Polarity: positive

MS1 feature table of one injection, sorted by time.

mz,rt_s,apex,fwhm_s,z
149.950,365,8.1e0,4,-
671.205,366,2.7e1,5,-
169.978,366,1.2e1,4,-
102.033,366,6.1e0,8,-
142.972,366,1.3e1,5,-
137.963,367,4.3e0,2,-
110.021,367,2.1e1,28,-
570.341,367,1.0e1,4,-
130.013,367,6.1e0,6,-
158.003,368,1.4e1,6,-
149.026,368,7.1e0,6,-
369.132,368,4.1e0,4,-
115.969,369,1.6e1,11,-
201.010,369,3.0e1,5,-
102.095,369,2.1e1,5,-
100.510,370,1.8e1,16,-
155.001,372,4.4e1,12,-
823.317,372,1.3e1,5,-
111.987,372,2.3e1,12,-
171.999,373,1.1e1,5,-
113.016,373,6.2e0,6,-
659.201,374,1.3e1,4,-
165.989,374,5.1e0,4,-
115.077,374,7.5e0,4,-
143.966,375,1.5e1,5,-
159.969,375,1.1e1,4,-
139.964,375,7.1e0,7,-
112.521,375,5.4e0,6,-
140.958,375,5.1e0,7,-
186.961,376,4.0e1,10,-
140.998,376,6.0e0,5,-
112.018,377,3.3e1,20,-
331.092,377,1.8e1,5,-
111.521,377,1.2e1,8,-
301.255,379,3.1e1,3,-
114.968,379,1.1e1,4,-
714.280,379,1.8e1,5,-
643.374,379,6.1e0,4,-
169.979,380,1.6e1,8,-
117.958,380,7.0e0,5,-
